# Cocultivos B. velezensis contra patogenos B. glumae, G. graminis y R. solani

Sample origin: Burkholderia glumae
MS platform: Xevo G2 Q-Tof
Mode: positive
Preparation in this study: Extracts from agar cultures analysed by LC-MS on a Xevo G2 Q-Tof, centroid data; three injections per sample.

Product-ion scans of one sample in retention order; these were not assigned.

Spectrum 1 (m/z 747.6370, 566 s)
[116.0748,56.4%]
[140.1120,74.6%]
[141.1140,10.6%]
[185.1344,100.0%]
[186.1328,15.5%]
[203.1446,21.1%]
[378.3089,55.6%]
[379.3128,10.8%]
[447.3645,14.2%]
[465.3786,97.2%]
[466.3852,22.3%]
[483.3907,38.9%]
[484.3914,12.8%]
[747.6375,26.8%]

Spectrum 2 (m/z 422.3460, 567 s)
[81.0482,24.2%]
[95.0639,4.8%]
[138.0707,100.0%]
[139.0732,10.6%]
[156.0815,5.2%]
[422.3470,4.1%]

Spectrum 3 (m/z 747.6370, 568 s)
[116.0751,54.4%]
[140.1118,100.0%]
[141.1147,10.2%]
[185.1331,87.9%]
[203.1452,33.6%]
[229.1257,8.4%]
[378.3089,57.5%]
[379.3095,10.8%]
[447.3688,19.3%]
[465.3776,80.6%]
[466.3809,35.2%]
[483.3869,40.7%]
[484.3911,16.2%]
[747.6382,31.6%]

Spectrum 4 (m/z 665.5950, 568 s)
[70.0687,10.6%]
[97.0795,4.5%]
[115.0907,100.0%]
[116.0746,17.2%]
[116.0944,4.3%]
[133.1037,3.0%]
[159.0810,3.6%]
[237.2243,4.4%]
[305.3032,3.3%]
[333.2975,8.8%]
[351.3092,14.3%]
[352.2944,18.6%]
[353.2969,3.7%]
[369.3248,4.4%]

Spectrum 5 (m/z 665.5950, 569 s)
[70.0691,11.0%]
[95.0896,2.8%]
[113.0728,2.7%]
[115.0903,100.0%]
[116.0751,12.3%]
[116.0942,2.3%]
[133.0999,2.9%]
[237.2282,3.2%]
[305.3040,3.6%]
[333.2996,8.0%]
[351.3103,11.7%]
[352.2928,15.4%]
[353.3017,2.2%]
[369.3177,5.3%]

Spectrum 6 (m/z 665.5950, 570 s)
[70.0680,10.5%]
[97.0788,2.9%]
[115.0906,100.0%]
[116.0746,15.6%]
[116.0943,5.2%]
[133.1026,3.9%]
[141.0716,2.3%]
[237.2283,3.8%]
[305.3026,4.1%]
[333.2999,8.9%]
[351.3066,13.7%]
[352.2959,17.4%]
[369.3218,4.2%]

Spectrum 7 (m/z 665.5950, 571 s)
[70.0685,16.6%]
[95.0907,2.1%]
[115.0905,100.0%]
[116.0758,13.6%]
[116.0947,2.7%]
[133.1029,3.6%]
[141.0694,2.1%]
[237.2284,3.9%]
[305.3038,3.3%]
[333.2981,7.0%]
[351.3099,9.2%]
[352.2964,13.8%]
[369.3209,5.1%]

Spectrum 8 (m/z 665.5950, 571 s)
[70.0683,12.5%]
[115.0903,100.0%]
[116.0743,11.8%]
[116.0944,4.2%]
[133.1027,3.5%]
[135.1245,2.6%]
[237.2255,2.6%]
[305.3042,2.8%]
[309.2992,2.5%]
[333.2962,7.0%]
[351.3104,10.1%]
[352.2958,16.7%]
[353.2983,2.5%]
[369.3188,5.2%]

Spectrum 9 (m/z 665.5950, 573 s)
[70.0678,15.5%]
[97.0799,3.7%]
[115.0903,100.0%]
[116.0737,10.5%]
[116.0933,3.2%]
[149.1338,2.2%]
[237.2272,5.7%]
[305.3055,4.5%]
[333.2976,7.6%]
[351.3084,13.0%]
[352.2981,16.5%]
[369.3178,5.1%]

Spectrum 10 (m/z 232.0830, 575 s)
[77.0428,3.3%]
[126.0408,2.8%]
[150.0499,6.8%]
[151.0589,34.1%]
[152.0636,6.3%]
[175.0581,3.1%]
[176.0671,100.0%]
[177.0724,34.3%]
[178.0788,7.3%]
[201.0614,3.8%]
[202.0721,11.3%]
[203.0784,62.8%]
[204.0849,23.0%]
[232.0820,12.8%]

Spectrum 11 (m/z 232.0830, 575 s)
[77.0418,2.6%]
[126.0388,3.6%]
[150.0515,8.5%]
[151.0587,42.6%]
[152.0641,6.9%]
[175.0597,4.8%]
[176.0670,100.0%]
[177.0720,43.0%]
[178.0776,6.3%]
[201.0628,5.1%]
[202.0719,11.9%]
[203.0788,67.6%]
[204.0851,26.5%]
[232.0824,12.4%]

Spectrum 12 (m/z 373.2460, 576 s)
[84.0862,9.4%]
[91.0563,26.2%]
[92.0597,13.3%]
[95.0843,20.9%]
[120.0901,6.7%]
[127.0400,6.2%]
[158.1032,6.0%]
[228.1220,9.0%]
[229.1187,6.9%]
[229.1312,11.3%]
[267.0081,5.7%]
[268.2239,7.6%]
[330.3148,8.5%]
[373.2427,100.0%]

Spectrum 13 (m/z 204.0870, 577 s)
[104.0518,3.5%]
[128.0557,2.7%]
[149.0447,2.5%]
[150.0510,13.5%]
[151.0582,38.2%]
[152.0649,13.2%]
[174.0528,3.3%]
[175.0588,17.9%]
[176.0667,100.0%]
[177.0696,49.4%]
[178.0804,14.7%]
[201.0633,12.8%]
[202.0705,32.3%]
[204.0864,69.4%]

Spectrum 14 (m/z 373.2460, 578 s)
[91.0586,21.2%]
[95.0805,11.4%]
[97.0677,11.8%]
[98.0646,6.6%]
[100.0707,6.8%]
[101.0671,5.4%]
[108.0486,7.7%]
[180.0443,6.0%]
[229.1239,21.4%]
[250.1858,5.4%]
[311.2849,5.6%]
[311.2987,5.6%]
[318.8015,6.8%]
[373.2453,100.0%]

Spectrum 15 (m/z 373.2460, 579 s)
[81.0748,3.5%]
[88.0792,4.3%]
[91.0584,20.8%]
[92.0618,5.5%]
[105.0689,2.9%]
[115.0779,6.5%]
[124.1225,6.7%]
[132.0708,3.3%]
[173.1111,3.9%]
[229.1272,14.0%]
[251.9818,3.1%]
[252.9663,6.9%]
[260.0142,4.9%]
[373.2459,100.0%]

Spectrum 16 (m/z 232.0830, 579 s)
[126.0387,4.9%]
[150.0505,6.3%]
[151.0590,37.9%]
[152.0639,7.4%]
[175.0598,3.8%]
[176.0671,100.0%]
[177.0720,45.5%]
[178.0765,6.0%]
[201.0622,4.8%]
[202.0697,14.6%]
[203.0785,73.1%]
[204.0848,31.0%]
[205.0876,3.4%]
[232.0820,12.4%]

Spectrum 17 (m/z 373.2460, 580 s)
[77.0384,3.5%]
[81.0732,7.3%]
[83.0915,6.9%]
[88.0790,9.1%]
[91.0592,12.1%]
[92.0665,4.3%]
[105.0731,4.2%]
[106.0890,10.1%]
[106.0972,3.2%]
[210.1432,3.2%]
[229.1272,26.9%]
[311.2999,5.7%]
[311.3266,6.9%]
[373.2442,100.0%]

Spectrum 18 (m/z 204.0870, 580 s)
[104.0537,4.3%]
[149.0500,3.1%]
[150.0490,21.4%]
[151.0585,37.1%]
[152.0645,15.4%]
[153.0637,6.5%]
[175.0595,17.0%]
[175.0996,3.6%]
[176.0677,100.0%]
[177.0698,59.8%]
[178.0677,7.7%]
[201.0637,20.4%]
[202.0702,39.0%]
[204.0851,85.5%]

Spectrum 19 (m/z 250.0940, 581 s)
[77.0419,6.9%]
[104.0534,5.3%]
[105.0373,14.9%]
[151.0582,28.7%]
[152.0650,6.4%]
[176.0668,91.1%]
[177.0724,58.1%]
[178.0795,19.0%]
[179.0839,3.4%]
[202.0710,11.5%]
[203.0791,100.0%]
[204.0858,61.3%]
[205.0874,6.1%]
[232.0821,14.9%]

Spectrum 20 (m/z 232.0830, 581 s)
[126.0364,8.5%]
[150.0486,6.4%]
[151.0594,47.8%]
[152.0609,5.3%]
[154.0321,4.4%]
[175.0594,6.1%]
[176.0664,100.0%]
[177.0724,39.7%]
[178.0786,8.7%]
[201.0649,8.0%]
[202.0709,16.9%]
[203.0793,71.5%]
[204.0844,29.2%]
[232.0827,11.6%]

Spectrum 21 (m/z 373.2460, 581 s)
[83.0862,10.3%]
[91.0528,10.7%]
[91.0589,12.2%]
[91.0651,16.6%]
[95.0888,13.7%]
[97.0785,7.3%]
[106.0819,9.8%]
[121.0667,16.8%]
[188.0585,12.0%]
[224.0752,12.9%]
[229.1270,19.0%]
[237.1186,32.2%]
[273.8609,6.8%]
[373.2438,100.0%]

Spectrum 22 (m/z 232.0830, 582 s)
[77.0410,7.3%]
[105.0347,7.8%]
[150.0484,7.3%]
[151.0585,51.3%]
[152.0677,6.8%]
[165.0757,4.0%]
[175.0586,6.1%]
[176.0673,100.0%]
[177.0720,53.0%]
[201.0602,3.6%]
[202.0712,12.5%]
[203.0788,72.8%]
[204.0834,33.6%]
[232.0799,18.2%]

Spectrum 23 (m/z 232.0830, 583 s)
[77.0400,6.3%]
[126.0376,8.8%]
[150.0529,14.9%]
[151.0572,22.6%]
[151.8643,6.5%]
[152.0652,9.6%]
[176.0678,100.0%]
[177.0726,34.0%]
[178.0794,8.7%]
[201.0609,7.2%]
[202.0698,20.8%]
[203.0796,87.3%]
[204.0832,27.8%]
[232.0829,12.2%]

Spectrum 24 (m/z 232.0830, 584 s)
[110.0732,7.2%]
[150.0509,6.4%]
[151.0583,54.0%]
[175.0598,10.5%]
[176.0662,100.0%]
[177.0731,40.7%]
[177.1948,8.5%]
[178.0712,7.8%]
[201.0601,10.6%]
[202.0689,24.9%]
[203.0803,56.5%]
[204.0859,33.7%]
[205.0879,12.5%]
[232.0823,10.6%]

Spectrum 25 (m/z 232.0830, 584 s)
[77.0433,9.4%]
[151.0585,58.0%]
[152.0677,7.6%]
[153.8631,8.2%]
[154.0628,4.9%]
[155.0374,5.7%]
[176.0676,100.0%]
[177.0720,37.9%]
[178.0754,12.6%]
[201.0574,8.8%]
[202.0719,16.6%]
[203.0786,78.0%]
[204.0826,37.0%]
[232.0834,9.9%]

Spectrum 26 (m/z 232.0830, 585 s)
[77.0396,5.8%]
[110.0734,6.8%]
[126.0339,11.0%]
[150.0544,8.0%]
[151.0578,24.4%]
[151.8650,8.6%]
[176.0678,100.0%]
[177.0742,41.1%]
[178.0802,7.0%]
[201.0691,8.4%]
[202.0731,9.0%]
[203.0786,46.9%]
[204.0831,33.4%]
[232.0845,16.3%]

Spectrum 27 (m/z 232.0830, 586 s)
[75.0281,4.3%]
[150.0406,24.0%]
[151.0573,35.1%]
[152.0638,7.5%]
[152.9105,4.7%]
[164.0656,4.1%]
[165.0717,4.5%]
[166.9580,6.0%]
[176.0649,100.0%]
[177.0720,31.1%]
[178.1530,4.6%]
[202.0623,4.7%]
[203.0776,68.9%]
[204.0859,30.4%]

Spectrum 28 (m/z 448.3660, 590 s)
[81.0466,13.5%]
[95.0642,3.9%]
[95.0887,2.3%]
[135.1216,2.3%]
[138.0708,100.0%]
[139.0735,6.9%]
[156.0802,6.9%]
[157.1013,3.3%]
[185.0987,12.5%]
[448.3685,2.4%]

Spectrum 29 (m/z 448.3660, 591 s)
[81.0480,14.2%]
[95.0648,3.4%]
[121.1053,2.3%]
[138.0705,100.0%]
[139.0719,6.7%]
[139.0888,2.9%]
[156.0828,4.9%]
[157.0938,2.4%]
[167.0854,3.0%]
[185.0968,15.3%]
[448.3643,5.1%]

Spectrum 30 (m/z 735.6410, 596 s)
[116.0746,57.8%]
[140.1120,93.4%]
[167.1215,8.2%]
[185.1337,96.5%]
[186.1368,8.4%]
[203.1442,36.6%]
[352.2910,66.1%]
[403.3470,10.3%]
[421.3488,18.5%]
[439.3624,100.0%]
[440.3654,22.2%]
[457.3723,38.7%]
[458.3783,11.5%]
[735.6387,31.8%]
